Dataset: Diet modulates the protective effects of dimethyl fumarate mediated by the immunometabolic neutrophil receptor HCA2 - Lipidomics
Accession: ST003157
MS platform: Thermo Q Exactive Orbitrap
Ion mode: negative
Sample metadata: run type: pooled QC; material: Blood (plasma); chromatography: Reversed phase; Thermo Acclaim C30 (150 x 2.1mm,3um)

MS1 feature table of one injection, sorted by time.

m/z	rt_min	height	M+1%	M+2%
1275.6243	4.12	5.6e4	-	-
804.2627	4.12	4.6e4	-	-
730.3539	4.12	4.1e4	-	-
713.1313	4.15	1.4e5	43	22
1044.2753	4.15	1.3e5	-	-
1112.2643	4.15	8.1e4	35	-
898.2729	4.15	7.3e4	-	-
485.0696	4.15	7.1e4	-	-
1180.2520	4.15	6.0e4	-	-
347.2207	4.15	5.1e4	-	-
1229.2787	4.15	3.8e4	-	-
990.5615	4.15	3.7e4	-	-
1126.2775	4.15	3.5e4	-	-
414.3390	4.15	3.4e4	-	-
349.2422	4.17	5.1e4	-	-
540.3331	4.17	4.8e4	-	-
279.2333	4.17	3.8e4	-	-
638.4055	4.17	3.4e4	-	-
825.1111	4.21	2.6e5	52	28
441.2046	4.24	1.5e5	21	-
815.0819	4.24	5.9e4	47	63
842.1012	4.24	5.6e4	50	26
710.9826	4.24	4.0e4	-	-
797.1160	4.24	3.5e4	62	47
754.0796	4.26	2.2e5	68	42
744.0515	4.26	2.0e5	55	75
398.2351	4.26	1.8e5	24	-
655.1627	4.26	1.2e5	52	46
645.1338	4.26	7.6e4	58	81
734.0229	4.26	5.6e4	54	95
804.0629	4.26	5.5e4	52	45
313.0796	4.26	4.6e4	-	-
794.0341	4.26	4.2e4	58	66
395.2454	4.26	4.1e4	28	-
396.2195	4.28	2.5e5	27	-
627.2234	4.28	5.6e4	33	-
983.5715	4.28	3.3e4	62	47
583.2592	4.30	3.0e5	33	7
605.2415	4.30	9.5e4	38	-
494.3300	4.30	4.8e4	33	-
649.2057	4.30	3.8e4	41	-
875.5363	4.30	3.6e4	59	-
589.4504	4.30	3.4e4	37	-
466.3348	4.33	9.5e4	29	-
873.5208	4.33	3.4e4	49	-
522.3235	4.36	9.2e4	30	-
457.0849	4.36	5.7e4	-	-
481.3016	4.39	9.5e4	27	-
650.3693	4.39	6.5e4	35	-
718.3573	4.39	5.1e4	-	-
724.4876	4.39	4.2e4	49	-
522.3591	4.41	3.1e5	29	6
494.3641	4.41	1.1e5	29	-
463.2912	4.41	9.8e4	27	-
971.1070	4.41	9.3e4	48	69
554.3859	4.41	8.6e4	32	6
998.1261	4.41	8.4e4	64	39
464.3167	4.41	7.0e4	23	-
786.3451	4.41	3.5e4	-	-
981.1359	4.43	1.6e5	57	30
485.0713	4.43	7.0e4	25	-
467.3764	4.43	4.8e4	23	-
447.3100	4.43	4.5e4	28	-
974.5709	4.46	5.6e4	52	22
524.3392	4.46	3.7e4	24	-
722.4670	4.48	4.8e4	43	-
727.4484	4.54	3.5e4	47	-
648.4739	4.56	5.8e4	40	-
501.3171	4.59	1.9e5	36	7
423.3293	4.61	1.2e5	33	-
591.4667	4.61	4.4e4	37	-
477.3067	4.66	2.3e5	29	-
929.5846	4.68	1.2e5	57	22
463.2911	4.68	6.4e4	25	-
967.5766	4.71	1.9e5	58	42
994.5958	4.71	9.3e4	68	26
323.2216	4.71	5.5e4	21	-
1045.5927	4.71	5.3e4	66	-
340.2123	4.71	5.0e4	24	-
449.3659	4.71	4.3e4	30	-
665.3592	4.71	4.1e4	45	-
533.4575	4.71	4.0e4	-	-
977.6057	4.71	4.0e4	64	-
709.4363	4.71	3.8e4	57	-
887.8999	4.71	3.5e4	-	-
1095.5040	4.71	3.1e4	66	40
793.9124	4.71	3.0e4	-	-
737.4216	4.71	3.0e4	-	-
293.1770	4.73	7.3e4	24	-
819.9121	4.73	4.4e4	20	-
381.1071	4.73	3.7e4	-	-
255.2341	4.73	3.0e4	-	-
547.9593	4.76	1.1e5	-	-
578.8720	4.76	4.8e4	-	-
281.2498	4.80	4.6e4	-	-
349.2374	4.80	3.7e4	-	-
366.2277	4.80	2.9e4	27	-
708.4920	4.82	9.4e4	45	-
622.4126	4.82	5.7e4	35	-
562.3906	4.82	5.1e4	36	-
